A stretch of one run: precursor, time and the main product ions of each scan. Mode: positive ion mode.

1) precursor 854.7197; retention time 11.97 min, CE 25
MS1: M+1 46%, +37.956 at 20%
86.097 ... 4
119.001 ... 3
162.957 ... 4
184.074 ... 15
252.269 ... 6
264.269 ... 100
282.280 ... 7
419.303 ... 3
555.585 ... 3
600.606 ... 5
612.605 ... 9
614.619 ... 5
630.617 ... 26
792.668 ... 19

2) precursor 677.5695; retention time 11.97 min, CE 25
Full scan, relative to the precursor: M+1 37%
75.286 ... 6
97.482 ... 2
243.833 ... 1
580.351 ... 1
677.569 ... 100

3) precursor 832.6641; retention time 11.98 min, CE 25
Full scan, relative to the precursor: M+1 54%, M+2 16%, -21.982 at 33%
208.161 ... 1
832.664 ... 100

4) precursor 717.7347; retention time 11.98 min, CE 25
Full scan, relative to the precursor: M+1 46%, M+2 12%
84.081 ... 4
125.108 ... 100
196.145 ... 3
522.598 ... 6
593.635 ... 97
674.693 ... 6
717.732 ... 14

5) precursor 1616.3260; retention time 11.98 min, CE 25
89.628 ... 5
89.739 ... 5
92.519 ... 6
92.630 ... 6
97.486 ... 3
806.648 ... 89
807.651 ... 82
832.664 ... 100
833.667 ... 100

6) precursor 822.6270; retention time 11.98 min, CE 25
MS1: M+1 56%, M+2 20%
86.097 ... 2
120.966 ... 13
140.972 ... 1
146.982 ... 1
164.009 ... 28
184.074 ... 16
185.077 ... 2
264.269 ... 3
343.980 ... 1
355.301 ... 1
373.398 ... 1
399.376 ... 1
400.424 ... 1
407.968 ... 1
470.361 ... 1
641.113 ... 1
659.599 ... 9
681.580 ... 18
763.561 ... 3
779.552 ... 8
822.620 ... 100

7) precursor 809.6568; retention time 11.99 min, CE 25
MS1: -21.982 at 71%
86.097 ... 1
89.956 ... 1
89.962 ... 6
105.025 ... 1
146.982 ... 2
184.074 ... 2
264.269 ... 2
417.339 ... 1
435.405 ... 1
626.591 ... 4
750.578 ... 3
809.658 ... 100

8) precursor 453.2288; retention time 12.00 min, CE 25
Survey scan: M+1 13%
97.483 ... 8
102.128 ... 100
104.288 ... 4
114.525 ... 5
173.286 ... 5
179.381 ... 5
208.520 ... 5
390.476 ... 4
435.223 ... 4

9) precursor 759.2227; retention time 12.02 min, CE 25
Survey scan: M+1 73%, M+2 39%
91.058 ... 27
167.056 ... 43
184.073 ... 53
225.043 ... 18
239.095 ... 32
240.096 ... 13
281.052 ... 9
299.062 ... 100
300.062 ... 65
333.690 ... 9
344.975 ... 8
355.070 ... 21
356.072 ... 12
359.029 ... 35
360.030 ... 41
415.036 ... 10
416.036 ... 13
429.088 ... 18
430.090 ... 15
504.104 ... 11
608.059 ... 9
638.828 ... 9

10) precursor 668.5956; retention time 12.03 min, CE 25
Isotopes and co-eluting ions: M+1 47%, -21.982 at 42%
668.358 ... 1
668.595 ... 100
668.828 ... 1

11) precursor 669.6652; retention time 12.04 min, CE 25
148.076 ... 100
522.598 ... 60

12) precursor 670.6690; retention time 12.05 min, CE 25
148.076 ... 100
149.079 ... 16
236.986 ... 7
397.294 ... 7
418.669 ... 6
522.596 ... 11
523.601 ... 49
580.306 ... 8
580.387 ... 12

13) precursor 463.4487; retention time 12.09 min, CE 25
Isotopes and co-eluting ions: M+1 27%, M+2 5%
163.105 ... 1
378.806 ... 1
407.383 ... 1
450.141 ... 1
463.448 ... 100

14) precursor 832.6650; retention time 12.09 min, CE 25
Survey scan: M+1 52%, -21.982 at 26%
184.073 ... 1
208.171 ... 1
832.664 ... 100

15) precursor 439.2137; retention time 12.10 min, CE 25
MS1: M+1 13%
88.113 ... 46
97.482 ... 17
102.128 ... 100
110.541 ... 7
146.288 ... 8
240.579 ... 11
319.978 ... 10

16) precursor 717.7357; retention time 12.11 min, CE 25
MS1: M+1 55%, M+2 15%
84.081 ... 5
125.108 ... 93
196.145 ... 5
522.598 ... 5
593.635 ... 100
674.692 ... 7
717.734 ... 17

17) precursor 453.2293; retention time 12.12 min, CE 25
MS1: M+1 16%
87.837 ... 2
97.485 ... 11
102.128 ... 100
137.618 ... 2
204.789 ... 3

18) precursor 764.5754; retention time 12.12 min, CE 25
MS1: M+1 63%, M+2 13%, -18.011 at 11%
102.128 ... 100
184.074 ... 6

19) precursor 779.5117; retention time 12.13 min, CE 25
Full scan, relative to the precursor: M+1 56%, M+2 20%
121.932 ... 1
122.060 ... 1
146.982 ... 1
148.116 ... 1
160.176 ... 1
163.944 ... 1
322.650 ... 1
655.620 ... 2
675.905 ... 1
779.510 ... 100

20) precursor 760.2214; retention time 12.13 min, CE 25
86.097 ... 4
91.058 ... 2
167.055 ... 4
184.073 ... 100
225.043 ... 2
239.095 ... 3
299.062 ... 8
300.062 ... 5
301.059 ... 5
359.028 ... 2
361.026 ... 3
580.308 ... 3

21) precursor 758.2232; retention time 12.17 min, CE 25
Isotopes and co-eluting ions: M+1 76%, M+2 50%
91.058 ... 15
149.045 ... 13
167.056 ... 38
184.073 ... 51
221.084 ... 11
225.043 ... 16
239.095 ... 31
281.051 ... 16
299.062 ... 100
316.188 ... 5
344.976 ... 15
355.070 ... 18
359.029 ... 67
393.921 ... 5
415.038 ... 35
429.089 ... 14
436.399 ... 5
455.819 ... 5
503.107 ... 9
617.577 ... 5

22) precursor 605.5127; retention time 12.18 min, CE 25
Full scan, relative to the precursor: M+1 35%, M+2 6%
85.102 ... 3
95.086 ... 3
432.507 ... 3
445.385 ... 3
595.830 ... 3
605.511 ... 100

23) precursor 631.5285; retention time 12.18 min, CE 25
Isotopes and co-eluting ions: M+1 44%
205.068 ... 2
242.109 ... 2
248.119 ... 2
262.253 ... 13
263.256 ... 10
264.269 ... 3
265.273 ... 3
280.264 ... 2
295.298 ... 2
381.999 ... 2
559.545 ... 2
631.527 ... 100

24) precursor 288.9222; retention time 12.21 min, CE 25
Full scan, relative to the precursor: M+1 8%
90.977 ... 100
97.480 ... 12
97.486 ... 8
97.639 ... 4
122.388 ... 5
126.708 ... 4
169.605 ... 4
190.298 ... 4
220.935 ... 42
285.801 ... 4

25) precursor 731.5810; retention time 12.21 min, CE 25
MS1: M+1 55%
95.086 ... 6
181.083 ... 9
335.121 ... 4
339.289 ... 7
340.293 ... 11
418.732 ... 5
475.339 ... 19
551.500 ... 5
731.583 ... 100

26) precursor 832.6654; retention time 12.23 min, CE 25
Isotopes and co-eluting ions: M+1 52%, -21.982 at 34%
92.512 ... 2
92.519 ... 5
97.481 ... 4
184.073 ... 7
266.913 ... 1
832.664 ... 100

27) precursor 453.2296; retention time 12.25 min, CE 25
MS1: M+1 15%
78.925 ... 3
102.128 ... 100
125.105 ... 2
300.811 ... 3

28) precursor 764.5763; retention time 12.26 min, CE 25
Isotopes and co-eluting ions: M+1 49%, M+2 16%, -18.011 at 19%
102.128 ... 100
184.074 ... 4

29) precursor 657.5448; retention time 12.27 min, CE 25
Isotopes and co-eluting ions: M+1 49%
121.034 ... 3
126.001 ... 4
137.932 ... 3
327.819 ... 3
360.650 ... 3
400.346 ... 4
657.542 ... 100

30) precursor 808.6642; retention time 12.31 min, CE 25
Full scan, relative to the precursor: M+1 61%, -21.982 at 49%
184.073 ... 2
202.170 ... 1
808.664 ... 100

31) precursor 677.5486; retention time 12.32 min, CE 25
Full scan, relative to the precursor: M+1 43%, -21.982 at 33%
231.105 ... 3
474.735 ... 2
552.513 ... 3
677.548 ... 100

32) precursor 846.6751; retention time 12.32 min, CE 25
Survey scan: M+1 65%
86.097 ... 5
125.000 ... 2
184.073 ... 100
661.612 ... 7
846.682 ... 15

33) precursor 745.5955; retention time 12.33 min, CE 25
161.813 ... 2
184.074 ... 6
195.100 ... 9
489.358 ... 9
551.504 ... 4
580.327 ... 8
697.176 ... 3
745.595 ... 100

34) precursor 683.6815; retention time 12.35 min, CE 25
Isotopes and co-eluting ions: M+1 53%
75.965 ... 7
91.058 ... 8
121.084 ... 3
162.091 ... 48
167.056 ... 4
225.044 ... 4
239.094 ... 9
284.767 ... 3
343.840 ... 3
355.069 ... 13
359.026 ... 20
429.090 ... 13
514.874 ... 3
522.598 ... 20
580.265 ... 5
580.346 ... 7
683.682 ... 100

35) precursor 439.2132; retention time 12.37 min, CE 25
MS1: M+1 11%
88.113 ... 37
102.128 ... 100
103.904 ... 6
188.906 ... 6

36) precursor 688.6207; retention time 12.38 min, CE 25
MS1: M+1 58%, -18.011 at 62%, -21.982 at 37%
89.060 ... 1
416.066 ... 1
448.723 ... 1
688.622 ... 100

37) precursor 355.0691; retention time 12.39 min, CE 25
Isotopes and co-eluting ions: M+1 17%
91.058 ... 77
108.950 ... 6
114.074 ... 11
185.796 ... 6
191.924 ... 6
236.750 ... 6
285.010 ... 100
303.021 ... 7
355.069 ... 97

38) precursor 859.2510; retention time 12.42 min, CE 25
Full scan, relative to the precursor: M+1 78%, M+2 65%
230.256 ... 100
252.017 ... 88
618.819 ... 91
653.147 ... 86
682.251 ... 99

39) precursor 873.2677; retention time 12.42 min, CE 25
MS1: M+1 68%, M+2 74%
88.113 ... 42
157.959 ... 41
688.629 ... 100
732.591 ... 68

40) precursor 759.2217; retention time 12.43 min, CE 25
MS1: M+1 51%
91.058 ... 28
149.046 ... 14
167.056 ... 49
184.074 ... 48
239.096 ... 39
240.096 ... 17
299.061 ... 100
300.062 ... 73
356.070 ... 20
359.029 ... 49
360.029 ... 46
368.326 ... 16
415.036 ... 15
416.036 ... 30
427.041 ... 18
429.385 ... 13
504.023 ... 13

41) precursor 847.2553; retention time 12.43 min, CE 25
86.097 ... 4
94.075 ... 4
154.865 ... 2
156.131 ... 2
184.073 ... 100
185.078 ... 7
206.258 ... 2
210.828 ... 3
299.061 ... 2
476.044 ... 3
662.619 ... 7

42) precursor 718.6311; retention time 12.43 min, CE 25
96.854 ... 2
125.108 ... 23
126.111 ... 3
184.073 ... 12
196.145 ... 2
221.850 ... 2
593.633 ... 3
594.639 ... 23
647.087 ... 2
675.694 ... 3
718.632 ... 100

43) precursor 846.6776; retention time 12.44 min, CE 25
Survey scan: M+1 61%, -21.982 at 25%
86.097 ... 1
94.069 ... 2
94.076 ... 6
184.073 ... 30
646.165 ... 1
661.612 ... 2
846.679 ... 100

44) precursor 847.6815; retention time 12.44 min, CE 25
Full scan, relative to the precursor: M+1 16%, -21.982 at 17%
86.097 ... 1
93.879 ... 1
181.939 ... 1
184.074 ... 23
185.078 ... 3
209.221 ... 1
211.923 ... 1
475.325 ... 1
662.617 ... 1
831.706 ... 1
847.683 ... 100

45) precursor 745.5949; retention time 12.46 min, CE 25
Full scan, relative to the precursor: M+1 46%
109.101 ... 4
184.073 ... 12
195.099 ... 12
242.094 ... 3
376.862 ... 4
469.736 ... 3
489.353 ... 15
573.485 ... 9
581.019 ... 3
745.594 ... 100

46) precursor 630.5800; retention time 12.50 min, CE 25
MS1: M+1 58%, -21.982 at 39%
134.088 ... 1
143.816 ... 1
332.298 ... 1
630.580 ... 100

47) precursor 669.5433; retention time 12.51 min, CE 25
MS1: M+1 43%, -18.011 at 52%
150.904 ... 3
245.179 ... 3
264.269 ... 5
265.274 ... 3
282.279 ... 6
283.283 ... 5
300.289 ... 4
301.293 ... 5
347.222 ... 3
494.855 ... 4
580.305 ... 7
580.390 ... 7
651.652 ... 25
669.543 ... 100

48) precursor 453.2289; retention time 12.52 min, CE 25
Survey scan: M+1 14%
97.481 ... 8
102.128 ... 100
246.524 ... 2

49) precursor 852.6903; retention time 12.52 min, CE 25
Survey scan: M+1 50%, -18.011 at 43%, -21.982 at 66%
86.097 ... 1
146.983 ... 1
184.073 ... 11
213.158 ... 1
213.177 ... 1
711.629 ... 1
852.690 ... 100

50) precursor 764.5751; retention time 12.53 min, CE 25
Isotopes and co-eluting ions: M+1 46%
102.128 ... 100
184.073 ... 3

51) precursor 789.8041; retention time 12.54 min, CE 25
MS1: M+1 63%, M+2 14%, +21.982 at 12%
84.081 ... 3
86.097 ... 4
104.108 ... 1
123.092 ... 6
184.074 ... 70
185.077 ... 6
194.129 ... 2
207.160 ... 16
208.144 ... 10
225.171 ... 9
268.214 ... 3
336.787 ... 1
522.598 ... 2
548.614 ... 4
565.639 ... 12
580.355 ... 3
605.551 ... 2
648.602 ... 4
715.719 ... 7
789.803 ... 100

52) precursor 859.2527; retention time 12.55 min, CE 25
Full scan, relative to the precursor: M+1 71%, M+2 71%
82.037 ... 83
101.494 ... 97
128.505 ... 87
197.506 ... 100
281.426 ... 88
547.992 ... 94

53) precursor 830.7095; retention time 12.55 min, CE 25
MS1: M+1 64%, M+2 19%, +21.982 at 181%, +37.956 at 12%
86.097 ... 4
95.086 ... 4
184.074 ... 100
185.077 ... 5
264.269 ... 16
265.253 ... 5
282.279 ... 33
300.290 ... 25
318.300 ... 14
368.389 ... 6
555.002 ... 4
632.628 ... 14
646.939 ... 4
650.645 ... 99
668.656 ... 27
737.513 ... 5

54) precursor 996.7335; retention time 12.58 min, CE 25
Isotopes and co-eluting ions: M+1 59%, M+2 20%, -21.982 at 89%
834.680 ... 1
996.732 ... 100

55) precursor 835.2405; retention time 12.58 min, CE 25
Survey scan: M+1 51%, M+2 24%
91.058 ... 46
149.045 ... 21
167.056 ... 45
184.073 ... 21
225.042 ... 25
239.095 ... 62
240.096 ... 43
241.092 ... 20
285.010 ... 26
287.010 ... 16
299.062 ... 82
300.062 ... 58
301.059 ... 48
302.060 ... 16
355.070 ... 94
356.070 ... 100
357.068 ... 72
358.067 ... 41
359.027 ... 22
360.029 ... 29
361.027 ... 18
652.600 ... 20

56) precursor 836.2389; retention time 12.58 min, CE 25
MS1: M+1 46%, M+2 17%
86.097 ... 18
91.058 ... 38
161.854 ... 14
167.055 ... 33
184.073 ... 49
239.095 ... 54
240.096 ... 28
241.093 ... 33
285.011 ... 21
287.006 ... 19
299.061 ... 59
300.063 ... 30
301.059 ... 61
302.058 ... 17
355.071 ... 53
356.071 ... 39
357.068 ... 100
358.068 ... 38
358.143 ... 14
359.068 ... 28
361.025 ... 21
417.035 ... 18

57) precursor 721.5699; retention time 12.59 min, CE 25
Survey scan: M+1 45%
102.076 ... 14
142.180 ... 13
184.074 ... 100
321.078 ... 15
359.847 ... 16
437.308 ... 22
538.837 ... 15
543.600 ... 20
584.607 ... 17
594.918 ... 16
679.577 ... 17

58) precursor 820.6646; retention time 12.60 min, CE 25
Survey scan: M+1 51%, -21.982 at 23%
184.074 ... 4
192.094 ... 1
528.552 ... 1
731.417 ... 1
820.664 ... 100

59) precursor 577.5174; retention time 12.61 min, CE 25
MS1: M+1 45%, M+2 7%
95.086 ... 1
182.904 ... 1
355.051 ... 1
577.517 ... 100

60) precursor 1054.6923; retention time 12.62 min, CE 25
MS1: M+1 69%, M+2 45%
996.731 ... 100

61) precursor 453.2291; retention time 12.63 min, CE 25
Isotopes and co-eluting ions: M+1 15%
97.480 ... 21
102.128 ... 100
118.406 ... 3
148.660 ... 3
229.974 ... 4

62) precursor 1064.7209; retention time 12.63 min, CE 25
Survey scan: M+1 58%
996.732 ... 100
996.923 ... 2
1018.712 ... 7

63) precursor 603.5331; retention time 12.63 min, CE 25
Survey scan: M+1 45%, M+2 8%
338.923 ... 2
356.651 ... 2
399.310 ... 2
603.533 ... 100

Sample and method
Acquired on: Thermo Q Exactive Orbitrap
Method: positive ion mode
Run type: pooled QC
Run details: material: Renal cancer cells (RCC4); chromatography: Reversed phase; ACQUITY UPLC CSH C18 (150 x 2.1mm,1.7um)
Data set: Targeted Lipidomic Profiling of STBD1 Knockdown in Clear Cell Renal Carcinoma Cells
